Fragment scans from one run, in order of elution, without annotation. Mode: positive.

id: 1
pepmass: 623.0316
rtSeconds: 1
ions:
  540.0045: 100
  623.0281: 53
  477.9922: 26
  475.9961: 23
  413.9781: 23
  541.0102: 23
  394.9857: 17
  269.9323: 17
  279.0906: 16
  552.2484: 15
  497.0959: 14
  558.0196: 14
  287.9473: 14
  493.2917: 13
  457.0092: 13
  580.5939: 13
  248.9199: 12
  351.9559: 12
  453.9547: 12
  414.9647: 11
  456.9774: 11
  331.9493: 10

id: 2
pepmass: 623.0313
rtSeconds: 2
ions:
  623.0311: 100
  540.0054: 75
  558.0212: 31
  477.9946: 29
  475.9938: 29
  393.9691: 26
  228.9758: 24
  455.9803: 20
  456.9793: 19
  416.9641: 18
  331.9567: 18
  519.4572: 17
  373.9564: 16
  288.9865: 16
  330.9741: 16
  474.2647: 16
  456.5247: 15
  311.9542: 15
  413.9703: 14
  415.9714: 13
  559.0076: 12
  310.0137: 11

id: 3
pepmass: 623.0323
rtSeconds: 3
ions:
  623.0314: 100
  540.0069: 95
  558.0153: 48
  477.9894: 43
  415.9727: 25
  274.9340: 22
  351.9569: 22
  350.9470: 21
  354.9346: 20
  541.0243: 19
  475.9855: 17
  540.9903: 16
  379.2848: 15
  433.9854: 15
  125.9938: 15
  413.9775: 14
  602.0165: 14
  289.9381: 12
  353.9526: 11
  478.9664: 11
  455.9898: 10
  290.9304: 10

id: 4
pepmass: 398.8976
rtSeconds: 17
ions:
  180.9296: 100
  196.9056: 53
  282.8900: 38
  198.9069: 18
  164.9568: 17
  288.9007: 16
  182.9230: 15
  300.9061: 13
  158.9456: 12
  135.0184: 11
  306.9061: 10
  354.8371: 9
  312.0344: 8
  278.9120: 8
  142.9695: 8
  336.8319: 8
  214.8778: 7
  212.8837: 7
  268.9082: 6
  183.0682: 6
  244.9269: 6
  172.9609: 6

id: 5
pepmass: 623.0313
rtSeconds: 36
ions:
  623.0283: 100
  540.0056: 72
  558.0132: 39
  477.9914: 32
  393.9754: 30
  413.9760: 29
  455.9828: 27
  245.9319: 23
  476.0001: 22
  496.0112: 18
  457.9889: 17
  391.9706: 17
  415.9726: 17
  103.0076: 14
  236.9981: 14
  519.9924: 14
  171.0844: 13
  202.8064: 13
  447.9901: 13
  230.9807: 13
  286.9291: 13
  539.9435: 13

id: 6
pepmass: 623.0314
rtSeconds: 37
ions:
  540.0093: 100
  623.0284: 80
  477.9912: 48
  558.0170: 45
  393.9748: 42
  415.9741: 41
  455.9839: 35
  541.0067: 32
  331.9508: 23
  351.9618: 18
  125.9913: 17
  274.9353: 16
  104.9778: 16
  464.9819: 15
  475.9958: 15
  478.9984: 15
  350.9360: 14
  395.9797: 14
  212.2500: 13
  437.9826: 13
  307.9623: 12
  540.1073: 12

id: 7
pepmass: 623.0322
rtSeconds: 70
ions:
  623.0299: 100
  540.0042: 88
  477.9866: 71
  541.0127: 36
  558.0186: 31
  415.9682: 27
  475.9917: 24
  331.9492: 24
  351.9603: 22
  333.9534: 21
  413.9750: 20
  353.9594: 17
  287.0535: 16
  352.9444: 16
  315.1968: 15
  251.7694: 15
  112.0210: 14
  391.9670: 14
  333.9825: 14
  410.8512: 14
  208.9613: 13
  416.9659: 13

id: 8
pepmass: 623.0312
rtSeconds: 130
ions:
  623.0326: 100
  540.0064: 90
  475.9881: 42
  455.9902: 36
  393.9695: 35
  287.9469: 29
  476.9965: 28
  391.9691: 26
  413.9743: 26
  558.0121: 25
  351.9609: 22
  540.0848: 21
  207.0148: 21
  477.9922: 20
  458.0298: 20
  457.9851: 20
  371.9659: 19
  456.9915: 19
  288.9901: 18
  457.9362: 18
  621.1812: 17
  270.9714: 17

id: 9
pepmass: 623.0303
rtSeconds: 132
ions:
  623.0299: 100
  540.0063: 64
  477.9851: 38
  415.9716: 30
  393.9776: 27
  558.0202: 24
  475.9957: 24
  125.9912: 23
  457.9827: 20
  356.9683: 18
  207.9856: 17
  460.2320: 17
  242.0280: 16
  508.2199: 16
  559.0096: 15
  331.9603: 14
  446.7667: 14
  541.0225: 14
  205.0290: 13
  247.0200: 13
  539.8142: 13
  203.0471: 13

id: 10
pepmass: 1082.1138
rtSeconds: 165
ions:
  144.0813: 100
  161.1079: 53
  144.1225: 17
  978.5308: 16
  127.1608: 15
  143.0744: 14
  303.2048: 14
  226.0586: 13
  687.2955: 13
  921.9771: 13
  124.0995: 13
  482.3119: 13
  696.9388: 12
  459.1579: 12
  145.0820: 12
  146.0139: 11
  640.6754: 11
  819.1891: 11
  889.4064: 11
  162.1127: 11
  341.1372: 10
  325.1166: 9

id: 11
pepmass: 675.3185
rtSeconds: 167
ions:
  342.1303: 100
  461.1891: 98
  462.1920: 61
  213.0870: 39
  343.1356: 31
  444.1821: 27
  141.0958: 24
  231.0987: 23
  215.1385: 22
  214.0882: 20
  478.1604: 20
  148.0627: 19
  675.3246: 18
  217.0839: 18
  378.2016: 18
  249.1204: 18
  527.1013: 17
  410.2110: 17
  300.0631: 16
  577.2173: 16
  402.9921: 16
  341.2142: 15

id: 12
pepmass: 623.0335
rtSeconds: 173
ions:
  623.0291: 100
  540.0059: 70
  455.9850: 46
  477.9876: 43
  393.9700: 41
  351.9586: 32
  331.9514: 31
  415.9718: 30
  475.9972: 30
  413.9698: 29
  558.0131: 27
  139.0467: 25
  204.9762: 22
  541.0026: 22
  555.2610: 22
  261.1505: 22
  387.2861: 22
  125.9934: 21
  183.0277: 20
  288.9326: 20
  309.9482: 20
  404.1742: 20

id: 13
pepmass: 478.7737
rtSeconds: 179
ions:
  217.1188: 100
  325.1876: 36
  129.0999: 29
  227.1238: 27
  159.0772: 25
  202.0766: 23
  397.7220: 23
  226.1176: 22
  171.0827: 20
  70.0607: 20
  199.1061: 19
  213.1487: 19
  302.1914: 18
  407.1288: 18
  345.1729: 18
  380.1951: 18
  286.9504: 17
  197.1283: 17
  367.0815: 17
  230.0902: 17
  253.1434: 17
  310.1704: 17

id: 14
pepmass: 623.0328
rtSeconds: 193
ions:
  623.0348: 100
  540.0042: 96
  129.1026: 45
  351.9609: 38
  465.0375: 33
  317.2117: 31
  415.9808: 30
  224.1289: 29
  291.9408: 28
  361.2095: 28
  292.9149: 27
  602.0067: 26
  268.9865: 25
  201.1226: 25
  267.0914: 24
  371.9726: 24
  120.0888: 23
  231.0954: 23
  286.1113: 23
  350.1692: 23
  370.9994: 23
  415.0847: 23

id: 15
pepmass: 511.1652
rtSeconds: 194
ions:
  267.0758: 100
  216.0962: 16
  268.0791: 14
  269.0843: 12
  278.1217: 8
  242.1948: 8
  136.0416: 8
  109.0512: 8
  129.1049: 8
  192.0842: 8
  148.0772: 7
  86.0975: 7
  146.0931: 7
  147.0774: 7
  277.1148: 7
  153.0996: 6
  110.0687: 6
  164.9265: 6
  294.2139: 6
  435.2700: 6
  501.3017: 6
  162.0848: 6

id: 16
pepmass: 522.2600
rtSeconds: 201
ions:
  522.2621: 100
  178.0888: 56
  420.2071: 47
  286.1078: 46
  226.1253: 46
  319.1298: 41
  87.0426: 40
  429.1783: 38
  129.1229: 37
  280.0843: 36
  58.9708: 35
  195.0794: 35
  136.0972: 33
  477.1781: 33
  182.0794: 32
  332.9696: 31
  452.4818: 31
  285.1201: 30
  305.8930: 30
  310.1002: 30
  317.0805: 30
  460.2315: 30

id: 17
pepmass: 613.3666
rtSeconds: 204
ions:
  330.2038: 100
  413.2405: 33
  199.1072: 26
  205.0813: 18
  384.2663: 17
  297.0428: 16
  610.3098: 16
  613.3604: 16
  448.7731: 14
  370.2037: 13
  431.2498: 13
  147.0751: 11
  599.3599: 11
  341.1703: 11
  233.1458: 11
  577.2415: 11
  340.2017: 11
  428.0924: 11
  347.2110: 10
  154.0852: 10
  244.1355: 10
  512.2881: 10

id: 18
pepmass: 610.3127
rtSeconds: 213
ions:
  610.3108: 100
  133.0846: 80
  183.1460: 49
  132.0762: 41
  177.1088: 40
  91.0037: 33
  129.1023: 30
  239.1450: 30
  495.9001: 30
  89.0592: 29
  244.0888: 28
  377.0582: 28
  498.2930: 28
  343.1705: 27
  518.1127: 27
  479.1084: 27
  209.0475: 27
  383.0298: 26
  392.0536: 26
  481.2951: 26
  129.0665: 26
  211.1435: 26

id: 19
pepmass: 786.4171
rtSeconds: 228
ions:
  786.4150: 100
  241.0656: 32
  138.0688: 18
  136.0736: 17
  137.0569: 17
  202.0684: 16
  530.0312: 16
  394.0718: 15
  454.7858: 15
  584.9903: 15
  111.0449: 15
  156.0706: 15
  514.8698: 15
  611.3342: 14
  201.1185: 14
  391.1847: 14
  434.0274: 14
  569.9816: 14
  269.1064: 14
  381.9845: 13
  487.8637: 13
  491.2768: 13

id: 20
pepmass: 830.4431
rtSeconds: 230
ions:
  830.4438: 100
  177.1115: 19
  241.0672: 16
  237.1225: 15
  818.6434: 14
  185.0882: 12
  441.2421: 12
  542.9781: 12
  201.1256: 11
  229.1747: 11
  396.7437: 11
  609.6050: 11
  812.8524: 11
  526.0251: 11
  86.0995: 11
  746.5596: 11
  802.3677: 11
  240.1330: 10
  515.9842: 10
  129.1050: 10
  131.0687: 10
  341.2218: 10

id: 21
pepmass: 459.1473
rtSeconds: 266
ions:
  241.0666: 100
  242.0773: 16
  315.9243: 16
  253.1402: 15
  204.9265: 15
  296.1334: 15
  181.0460: 15
  289.1184: 15
  201.0634: 14
  88.9878: 14
  99.0475: 14
  130.0780: 14
  239.1542: 14
  358.9388: 14
  114.0375: 13
  206.2404: 13
  330.9561: 13
  191.0800: 13
  213.0580: 13
  87.0316: 13
  299.2063: 13
  106.0697: 12

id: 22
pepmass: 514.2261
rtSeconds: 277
ions:
  296.1477: 100
  241.0712: 25
  297.1554: 21
  284.6841: 15
  238.1807: 14
  346.0783: 11
  242.0650: 11
  235.1319: 11
  239.1419: 11
  298.1646: 11
  242.1082: 10
  152.0292: 9
  165.0925: 9
  268.2003: 9
  169.1243: 9
  170.0447: 9
  278.9677: 9
  349.1321: 9
  431.2607: 9
  234.0845: 9
  195.9968: 9
  227.1327: 9

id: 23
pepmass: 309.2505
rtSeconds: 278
ions:
  166.1197: 100
  81.0856: 11
  183.0842: 11
  99.0456: 10
  110.9674: 9
  167.1203: 9
  171.0220: 8
  169.0727: 8
  103.0518: 8
  236.1146: 8
  218.1052: 8
  91.0511: 7
  166.0851: 7
  172.0399: 7
  182.0850: 7
  238.1103: 7
  131.0001: 7
  164.0980: 7
  184.1374: 7
  122.9926: 7
  228.0926: 6
  237.1175: 6

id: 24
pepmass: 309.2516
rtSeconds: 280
ions:
  166.1199: 100
  167.1208: 23
  168.1203: 12
  181.0993: 11
  154.9996: 11
  223.1095: 11
  201.1030: 11
  82.0695: 10
  184.1268: 10
  145.0476: 9
  107.0864: 9
  205.1202: 9
  130.1642: 9
  131.0002: 9
  181.1207: 9
  219.1044: 9
  103.0943: 8
  215.8680: 8
  149.0975: 8
  192.1092: 8
  149.0125: 7
  194.0759: 6

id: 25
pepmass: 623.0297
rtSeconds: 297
ions:
  623.0342: 100
  241.0630: 49
  540.0087: 46
  477.9904: 33
  457.9762: 28
  156.0605: 27
  396.0510: 25
  415.9923: 24
  558.0107: 24
  540.9998: 23
  352.0316: 22
  172.0790: 22
  365.4040: 22
  130.0825: 21
  227.9784: 21
  265.9473: 21
  187.1437: 20
  530.4427: 20
  120.0824: 20
  292.9233: 19
  415.9642: 19
  270.8831: 18

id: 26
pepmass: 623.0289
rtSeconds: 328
ions:
  540.0083: 100
  623.0367: 83
  477.9902: 53
  413.9728: 39
  558.0244: 35
  415.9816: 34
  247.9425: 21
  498.2579: 21
  347.0220: 20
  351.9608: 19
  368.0267: 19
  268.9758: 19
  305.9559: 19
  289.1963: 18
  291.9715: 18
  311.9515: 18
  437.8786: 18
  562.2293: 18
  351.1222: 18
  411.9745: 18
  175.1013: 17
  241.0486: 17

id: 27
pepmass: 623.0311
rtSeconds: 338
ions:
  540.0031: 100
  623.0367: 99
  621.4106: 56
  477.9855: 36
  541.0160: 36
  202.1135: 35
  393.9749: 33
  475.9897: 25
  415.9319: 24
  177.0507: 24
  258.1046: 24
  488.9002: 23
  350.8654: 22
  165.0722: 22
  585.3699: 22
  131.0047: 21
  304.7750: 21
  331.9554: 21
  233.1611: 20
  455.9971: 20
  538.0147: 20
  497.9033: 20

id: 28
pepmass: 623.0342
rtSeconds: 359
ions:
  623.0314: 100
  540.0038: 97
  558.0204: 66
  413.9790: 62
  477.9890: 54
  393.9686: 44
  497.0070: 42
  168.0067: 34
  281.8503: 34
  195.8186: 34
  172.9561: 33
  239.1664: 33
  342.2466: 33
  310.0092: 32
  81.0712: 31
  106.9914: 31
  365.2289: 31
  351.0027: 30
  215.9232: 29
  323.2588: 29
  397.9795: 29
  290.9260: 28

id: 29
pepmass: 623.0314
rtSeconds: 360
ions:
  623.0319: 100
  540.0056: 95
  299.2564: 75
  558.0235: 50
  455.9910: 40
  453.1761: 36
  136.0786: 34
  232.9239: 32
  266.9481: 30
  477.9862: 30
  266.9156: 30
  393.9674: 29
  576.1425: 29
  352.9492: 29
  527.4200: 29
  311.9440: 28
  453.2120: 28
  391.9940: 27
  514.2010: 26
  212.9163: 25
  307.9544: 25
  621.3357: 25

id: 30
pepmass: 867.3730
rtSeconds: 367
ions:
  453.1682: 100
  454.1716: 30
  455.1665: 16
  437.1943: 14
  456.1693: 6
  439.1967: 5
  453.2401: 4
  438.1983: 4
  440.8785: 3
  339.0475: 3
  298.1378: 3
  411.3792: 3
  299.2303: 3
  510.0765: 3
  212.9600: 3
  177.1087: 3
  455.2616: 3
  86.0976: 3
  292.0393: 2
  253.0991: 2
  470.2118: 2
  438.2612: 2

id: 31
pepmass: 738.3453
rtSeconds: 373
ions:
  437.1926: 100
  438.1976: 48
  735.4017: 12
  286.9897: 12
  621.1780: 10
  629.2998: 10
  325.1381: 10
  537.0880: 10
  439.1956: 9
  736.2861: 9
  277.1390: 9
  348.9651: 9
  135.0014: 9
  327.0909: 9
  197.0781: 8
  238.1072: 8
  278.1285: 8
  126.0983: 8
  324.1324: 7
  413.0058: 7
  418.9859: 7
  436.4696: 7

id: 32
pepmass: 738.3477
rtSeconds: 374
ions:
  437.1972: 100
  438.1949: 26
  195.1488: 17
  176.1444: 15
  367.1842: 15
  532.0230: 15
  172.1128: 14
  439.1921: 13
  278.1482: 13
  215.1383: 11
  324.1803: 11
  437.2744: 11
  359.0630: 10
  438.2611: 10
  407.2128: 10
  645.3123: 10
  321.2533: 10
  353.2072: 10
  441.8430: 10
  677.9984: 10
  572.0042: 9
  441.3919: 9

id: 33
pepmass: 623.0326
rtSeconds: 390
ions:
  623.0341: 100
  477.9905: 86
  540.0055: 84
  331.9527: 70
  393.9689: 63
  373.9651: 54
  415.9737: 54
  379.0139: 52
  455.9961: 52
  439.9984: 51
  155.0886: 50
  266.9940: 47
  455.1457: 47
  308.9499: 46
  350.9955: 45
  122.0333: 44
  334.9278: 44
  159.0647: 44
  192.9227: 44
  536.1906: 40
  227.9904: 39
  307.2542: 39

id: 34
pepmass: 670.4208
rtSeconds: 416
ions:
  670.4240: 100
  188.9427: 25
  575.3088: 21
  134.9981: 19
  316.1930: 18
  326.8465: 17
  637.8609: 17
  430.2007: 16
  163.0099: 16
  149.1290: 15
  186.9969: 15
  338.2137: 15
  317.1906: 15
  478.8823: 15
  289.0814: 14
  367.9734: 14
  610.5573: 14
  190.9729: 14
  379.0101: 14
  581.1547: 14
  331.2130: 14
  281.0901: 13

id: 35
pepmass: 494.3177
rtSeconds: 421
ions:
  494.3152: 100
  142.1271: 32
  341.1626: 30
  95.0876: 29
  164.9290: 29
  154.9425: 27
  111.0406: 27
  144.9875: 26
  155.0637: 26
  419.1688: 26
  337.2015: 25
  195.0794: 25
  401.2300: 25
  429.1537: 25
  162.8905: 22
  315.0062: 22
  392.7346: 22
  434.2793: 22
  488.8029: 22
  129.0529: 21
  266.9224: 21
  243.1330: 20

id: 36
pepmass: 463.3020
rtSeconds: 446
ions:
  463.3011: 100
  116.0520: 15
  164.9265: 14
  175.1460: 13
  461.1874: 13
  302.1430: 13
  135.0003: 12
  186.0872: 12
  199.0952: 12
  122.8427: 11
  155.0737: 11
  337.1606: 11
  248.9607: 11
  325.6615: 10
  215.0887: 9
  242.2784: 9
  377.1936: 9
  171.0635: 9
  324.0778: 9
  262.9621: 8
  217.0377: 8
  391.2274: 8

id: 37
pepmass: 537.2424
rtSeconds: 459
ions:
  199.0220: 100
  368.1258: 49
  321.1316: 38
  443.2391: 22
  133.0834: 17
  490.2305: 16
  231.0322: 14
  164.9446: 14
  137.8539: 14
  170.1160: 13
  420.2119: 13
  443.2947: 13
  493.0450: 13
  219.9851: 13
  292.2944: 12
  125.0914: 12
  147.1114: 12
  261.1829: 12
  123.1139: 11
  279.0743: 11
  284.3055: 11
  216.8710: 11

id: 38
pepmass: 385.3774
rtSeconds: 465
ions:
  324.3257: 100
  325.3307: 26
  117.0220: 16
  90.0505: 15
  81.0659: 15
  62.9893: 13
  371.2448: 13
  95.0858: 12
  251.0856: 12
  341.1887: 12
  155.1703: 10
  383.2324: 10
  164.9343: 10
  347.1518: 10
  122.1036: 9
  159.0572: 9
  332.9083: 7
  359.1311: 7
  240.0190: 6

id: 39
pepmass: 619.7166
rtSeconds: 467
ions:
  309.2760: 100
  140.0708: 65
  265.2540: 48
  322.2773: 42
  541.4649: 42
  177.1132: 35
  222.8900: 35
  305.1652: 34
  540.0162: 34
  590.0400: 34
  199.0988: 33
  386.8799: 33
  475.9945: 33
  294.1497: 32
  136.0604: 31
  252.9130: 31
  506.2596: 31
  527.0746: 29
  464.2755: 28
  452.0938: 28
  517.2587: 28
  524.8454: 28

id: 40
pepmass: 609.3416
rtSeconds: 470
ions:
  609.3397: 100
  383.2249: 9
  503.2361: 9
  123.0412: 8
  598.2138: 8
  551.4041: 8
  184.0701: 8
  155.0739: 8
  248.0711: 7
  233.9237: 7
  115.0393: 7
  338.8065: 7
  373.1933: 7
  434.9349: 7
  368.0882: 7
  477.2486: 7
  91.0512: 6
  283.1706: 6
  177.1249: 6
  449.5487: 6
  126.9459: 6
  173.1186: 6

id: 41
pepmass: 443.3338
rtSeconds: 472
ions:
  443.3343: 100
  283.2646: 21
  103.0922: 16
  301.8497: 15
  81.0678: 15
  109.0991: 14
  284.2653: 14
  254.8258: 12
  343.2186: 12
  161.1424: 11
  311.2639: 11
  228.1106: 10
  310.2862: 10
  384.3969: 10
  241.0672: 10
  164.9293: 10
  328.2353: 9
  407.0850: 9
  405.1141: 9
  326.7748: 8
  440.4116: 8
  355.2953: 7

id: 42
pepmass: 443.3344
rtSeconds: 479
ions:
  443.3358: 100
  324.3360: 8
  149.0199: 8
  109.0992: 7
  261.1476: 7
  381.1186: 7
  315.1443: 7
  134.9977: 6
  325.2746: 5
  332.7744: 5
  370.2307: 5
  185.0369: 5
  151.1143: 5
  324.8445: 4
  343.3219: 4
  209.0162: 4
  285.2549: 4
  407.1212: 4
  440.1907: 3

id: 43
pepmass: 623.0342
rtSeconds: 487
ions:
  623.0301: 100
  477.9872: 66
  540.0065: 57
  541.0099: 42
  138.0595: 39
  163.0127: 39
  508.0549: 37
  231.0566: 36
  455.9951: 36
  497.1634: 36
  256.9120: 34
  286.8252: 34
  393.9727: 34
  103.0036: 34
  389.8729: 34
  245.9375: 33
  587.2285: 33
  289.9342: 32
  562.3433: 32
  304.1441: 32
  345.9902: 32
  551.8525: 31

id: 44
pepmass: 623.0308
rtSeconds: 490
ions:
  623.0324: 100
  540.0132: 64
  415.9640: 36
  333.3002: 31
  541.0209: 27
  183.0574: 27
  419.2589: 26
  621.5203: 25
  131.0138: 24
  331.2276: 24
  311.9587: 23
  323.1984: 23
  184.0700: 23
  331.9480: 23
  307.9969: 22
  476.0852: 22
  478.4694: 22
  351.9649: 22
  413.9788: 22
  471.0672: 21
  287.9504: 21
  480.4977: 20

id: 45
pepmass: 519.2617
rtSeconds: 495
ions:
  519.2656: 100
  251.0450: 19
  363.1677: 19
  297.2398: 13
  307.1153: 13
  303.1429: 11
  461.2950: 11
  385.6883: 11
  138.9040: 11
  471.1281: 11
  138.1015: 10
  300.8527: 10
  311.2923: 10
  196.0639: 10
  417.3606: 10
  400.1724: 9
  308.1228: 9
  189.0988: 8
  435.0096: 8
  364.1668: 8
  233.0369: 8
  357.0063: 8

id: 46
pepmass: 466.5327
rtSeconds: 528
ions:
  466.5347: 100
  220.1030: 11
  214.2454: 10
  116.0199: 10
  195.0240: 9
  336.2570: 9
  253.9190: 9
  463.3075: 9
  121.1040: 9
  261.1153: 9
  286.3032: 9
  328.3216: 9
  368.3515: 9
  245.0961: 7
  417.3479: 6
  147.1065: 5
  464.5192: 5
  216.9207: 5
  245.1553: 4
  464.3178: 4

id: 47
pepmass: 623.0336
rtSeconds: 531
ions:
  539.9996: 100
  558.0162: 93
  623.0312: 46
  477.9875: 42
  541.0126: 39
  393.9692: 35
  105.9885: 30
  287.8493: 28
  164.9319: 28
  331.9548: 25
  289.9481: 25
  351.9648: 25
  415.9605: 25
  309.2822: 24
  372.9552: 24
  333.1625: 24
  375.1158: 24
  214.0117: 23
  455.9812: 23
  118.0846: 22
  334.9282: 22
  513.4274: 22

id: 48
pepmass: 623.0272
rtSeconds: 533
ions:
  623.0276: 100
  540.0089: 55
  477.9944: 52
  621.4155: 45
  415.9669: 44
  291.9615: 37
  393.9674: 37
  541.0031: 32
  289.9542: 31
  216.0229: 29
  129.0937: 29
  234.9981: 28
  455.9825: 28
  564.6124: 28
  338.9820: 28
  513.1840: 28
  169.9112: 27
  175.1067: 27
  295.1872: 27
  269.7622: 26
  314.1323: 26
  459.3371: 25

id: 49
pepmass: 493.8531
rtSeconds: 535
ions:
  221.1385: 100
  133.0811: 76
  377.2138: 72
  89.0611: 64
  155.0962: 58
  475.3224: 56
  287.0641: 54
  297.2374: 54
  298.1726: 54
  282.3282: 54
  397.1954: 53
  479.1699: 53
  210.1154: 52
  87.0410: 51
  143.1078: 51
  373.2048: 51
  352.0880: 50
  123.0699: 50
  166.0904: 50
  203.0954: 49
  234.1761: 49
  356.0975: 49

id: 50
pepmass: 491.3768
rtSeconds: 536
ions:
  133.0880: 100
  199.1291: 96
  144.0821: 94
  283.2605: 94
  166.0955: 92
  435.2251: 92
  357.3969: 81
  478.1783: 78
  489.3601: 76
  89.0635: 71
  109.1199: 71
  420.9785: 71
  437.2263: 69
  204.1705: 68
  175.1094: 65
  456.3854: 64
  154.0828: 59
  211.1252: 59
  199.0955: 56
  257.1508: 56
  237.1820: 55
  413.2042: 55

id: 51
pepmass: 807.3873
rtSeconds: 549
ions:
  415.1872: 100
  172.1143: 25
  416.1901: 11
  266.2736: 10
  441.2213: 10
  271.2236: 10
  418.1906: 9
  116.0518: 9
  145.0835: 9
  264.2728: 9
  300.1426: 9
  283.0968: 8
  662.6013: 8
  270.9751: 8
  662.6524: 8
  417.1819: 8
  173.1185: 8
  379.2077: 8
  481.2502: 8
  87.0446: 8
  367.0285: 8
  444.8949: 7

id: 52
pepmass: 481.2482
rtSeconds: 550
ions:
  481.2445: 100
  426.1858: 17
  425.1837: 16
  235.0682: 15
  126.0560: 15
  465.5312: 15
  371.1492: 14
  235.0438: 13
  448.2935: 12
  227.2109: 12
  309.1249: 12
  237.1697: 11
  238.9363: 11
  164.0447: 11
  165.0825: 11
  199.1263: 11
  266.0045: 10
  172.1104: 10
  221.2222: 9
  351.2231: 9
  405.2026: 9
  184.8909: 9

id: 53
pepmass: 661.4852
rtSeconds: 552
ions:
  661.4865: 100
  495.2693: 17
  109.1012: 13
  133.0834: 13
  382.2953: 10
  381.2960: 10
  608.4013: 9
  121.8841: 9
  551.3279: 8
  257.0392: 8
  207.0636: 8
  89.0592: 8
  207.1809: 7
  552.3325: 7
  643.4209: 7
  201.1172: 6
  496.3079: 6
  403.2319: 6
  521.4507: 6
  657.5420: 6
  107.0142: 6
  121.1062: 6

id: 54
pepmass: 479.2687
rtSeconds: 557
ions:
  479.2675: 100
  131.9483: 14
  477.4956: 13
  133.1039: 12
  58.9159: 12
  161.1322: 11
  206.0549: 11
  419.2423: 10
  124.1217: 10
  341.1445: 10
  379.7961: 9
  337.9395: 9
  228.9218: 8
  184.9096: 8
  300.0528: 7
  143.0862: 7
  423.2119: 7
  248.0113: 6

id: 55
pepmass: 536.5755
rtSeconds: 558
ions:
  536.5748: 100
  284.2954: 17
  282.2812: 11
  495.2623: 9
  226.9921: 7
  534.5114: 7
  162.9059: 7
  244.8410: 7
  270.3076: 7
  533.3309: 7
  80.9478: 7
  352.3637: 7
  342.3646: 6
  158.9569: 6
  328.8477: 6
  281.3035: 6
  498.2668: 6
  503.4005: 6
  131.0889: 6
  222.9224: 6
  243.1022: 6
  533.5422: 6

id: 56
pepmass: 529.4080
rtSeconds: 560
ions:
  529.4071: 100
  184.0269: 9
  87.0428: 9
  131.0662: 8
  150.0262: 7
  214.0437: 7
  157.1228: 7
  185.1125: 7
  256.1253: 7
  514.3961: 7
  441.6808: 6
  198.9131: 6
  509.3591: 6
  198.1877: 6
  229.1416: 6
  338.2724: 6
  467.6996: 6
  283.2621: 6
  443.3576: 6
  247.1670: 5
  260.0597: 5
  346.7372: 5

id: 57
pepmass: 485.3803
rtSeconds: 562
ions:
  485.3823: 100
  226.1510: 13
  352.3297: 13
  254.9995: 12
  147.0508: 12
  203.0582: 12
  483.3858: 11
  186.9097: 11
  413.2235: 11
  397.8564: 10
  123.1181: 10
  255.1269: 10
  242.8602: 10
  247.0728: 10
  366.1144: 10
  227.9151: 10
  447.2957: 10
  369.3279: 9
  284.8113: 8
  184.8824: 8
  292.2123: 8
  154.1319: 7

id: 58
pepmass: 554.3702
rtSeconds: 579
ions:
  554.3704: 100
  133.0879: 20
  188.1060: 18
  327.2032: 15
  177.1138: 13
  190.1220: 12
  90.0730: 12
  134.0848: 11
  515.3513: 11
  142.0986: 10
  166.0912: 10
  257.1534: 10
  551.6243: 10
  298.1527: 10
  144.0773: 9
  263.1199: 9
  399.1797: 9
  253.2918: 9
  284.1843: 9
  205.1039: 9
  377.2219: 8
  89.0600: 8

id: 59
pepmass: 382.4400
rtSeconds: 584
ions:
  382.4387: 100
  338.3454: 25
  107.0861: 18
  282.2913: 18
  130.0100: 17
  153.1662: 17
  338.3929: 17
  93.0690: 16
  367.1617: 16
  311.2323: 15
  214.2559: 14
  151.1237: 14
  196.1194: 13
  111.0784: 13
  124.1195: 13
  152.1518: 13
  112.0400: 12
  183.1730: 12
  219.1368: 12
  350.2215: 12
  310.1461: 11
  139.1124: 11

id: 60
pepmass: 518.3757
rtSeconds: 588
ions:
  361.1942: 100
  417.2583: 50
  305.1318: 24
  516.3508: 20
  418.2599: 17
  362.2004: 16
  515.3558: 15
  124.0841: 11
  124.1106: 11
  251.0919: 9
  306.1371: 9
  375.2734: 9
  293.1650: 9
  256.9307: 9
  283.3041: 9
  328.2820: 9
  419.2600: 8
  365.2782: 8
  516.5487: 8
  457.3326: 8
  242.0961: 8
  217.0056: 8

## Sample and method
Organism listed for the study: Homo sapiens
Mass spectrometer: maXis
Preparation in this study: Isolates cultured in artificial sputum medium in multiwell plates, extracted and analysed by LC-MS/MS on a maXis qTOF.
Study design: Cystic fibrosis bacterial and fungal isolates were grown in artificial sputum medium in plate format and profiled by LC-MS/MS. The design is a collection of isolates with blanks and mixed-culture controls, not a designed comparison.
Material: culture
Medium: artificial sputum medium
Data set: CF Strains ASM Media
